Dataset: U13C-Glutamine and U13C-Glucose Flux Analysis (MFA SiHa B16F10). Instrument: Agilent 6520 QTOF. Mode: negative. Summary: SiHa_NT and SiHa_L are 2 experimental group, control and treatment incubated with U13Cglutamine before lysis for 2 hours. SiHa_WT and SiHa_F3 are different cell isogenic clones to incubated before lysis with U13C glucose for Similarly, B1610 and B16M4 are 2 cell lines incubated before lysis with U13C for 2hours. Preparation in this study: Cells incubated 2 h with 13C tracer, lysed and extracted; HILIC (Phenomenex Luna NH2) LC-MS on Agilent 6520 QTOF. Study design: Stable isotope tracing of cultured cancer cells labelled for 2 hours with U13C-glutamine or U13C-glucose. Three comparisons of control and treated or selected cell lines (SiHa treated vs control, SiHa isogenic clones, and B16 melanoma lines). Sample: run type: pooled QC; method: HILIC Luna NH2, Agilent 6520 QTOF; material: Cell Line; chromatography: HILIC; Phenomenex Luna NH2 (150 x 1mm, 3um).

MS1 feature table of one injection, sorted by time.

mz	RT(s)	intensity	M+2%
564.905	1265	2.3e3	-
176.936	1265	2.2e3	-
252.923	1265	2.1e3	-
384.986	1265	1.9e3	-
276.930	1265	1.8e3	-
658.796	1265	1.5e3	-
563.892	1265	1.4e3	-
411.023	1265	1.4e3	-
296.885	1265	1.3e3	-
522.920	1266	3.4e3	-
486.979	1266	2.8e3	-
490.988	1266	2.4e3	-
271.881	1266	1.4e3	-
270.932	1267	3.4e3	-
410.020	1267	2.5e3	-
192.950	1267	1.8e3	-
150.945	1267	1.5e3	-
407.007	1267	1.4e3	-
424.978	1268	4.0e3	-
444.957	1268	2.0e3	-
323.030	1268	1.6e3	-
372.966	1268	1.4e3	-
560.929	1269	1.6e3	-
249.019	1269	1.3e3	-
449.290	1269	1.2e3	-
236.911	1269	1.2e3	-
531.945	1269	1.2e3	-
462.963	1269	1.2e3	-
560.809	1270	2.2e3	-
560.866	1270	1.7e3	-
658.811	1270	1.4e3	-
603.816	1270	1.3e3	-
516.836	1270	1.2e3	-
448.989	1270	1.2e3	-
509.978	1271	2.0e3	-
620.884	1271	1.4e3	-
413.863	1272	3.6e3	-
529.945	1272	2.0e3	-
560.819	1273	2.3e3	-
521.914	1273	2.3e3	-
285.098	1273	1.6e3	-
372.966	1275	1.4e3	-
78.961	1276	2.9e3	-
444.952	1276	1.8e3	-
134.047	1276	1.8e3	-
330.996	1276	1.6e3	-
254.959	1276	1.5e3	-
605.910	1276	1.4e3	-
429.031	1276	1.2e3	-
567.948	1277	1.9e3	-
529.961	1277	1.8e3	-
332.879	1277	1.3e3	-
176.981	1278	1.7e3	-
567.941	1278	1.6e3	-
235.922	1278	1.2e3	-
236.908	1278	1.2e3	-
508.998	1279	3.5e3	-
513.005	1279	1.8e3	-
448.997	1279	1.8e3	-
625.919	1279	1.4e3	-
272.948	1279	1.3e3	-
586.917	1279	1.3e3	-
346.056	1280	4.0e3	-
193.056	1280	1.7e3	-
467.977	1280	1.5e3	-
755.864	1280	1.4e3	-
587.935	1281	4.0e3	-
276.881	1281	2.2e3	-
561.844	1281	1.6e3	-
699.888	1281	1.4e3	-
453.021	1281	1.2e3	-
721.904	1281	1.2e3	-
544.847	1282	3.4e3	-
643.927	1282	2.9e3	-
312.987	1282	2.9e3	-
463.977	1282	2.7e3	-
552.960	1282	2.5e3	-
562.854	1282	2.0e3	-
382.905	1282	1.6e3	-
483.882	1282	1.3e3	-
467.982	1282	1.2e3	-
510.000	1283	3.2e3	-
428.027	1283	3.0e3	-
621.832	1283	3.0e3	-
661.941	1283	2.9e3	-
176.934	1283	2.3e3	-
717.908	1283	1.8e3	-
516.839	1283	1.5e3	-
430.034	1283	1.4e3	-
762.771	1283	1.3e3	-
608.929	1283	1.2e3	-
484.880	1284	1.8e3	-
196.993	1284	1.6e3	-
584.957	1284	1.3e3	-
725.809	1284	1.2e3	-
570.962	1285	2.5e3	-
532.987	1285	2.3e3	-
726.795	1285	1.6e3	-
393.962	1286	2.4e3	-
699.805	1286	2.2e3	-
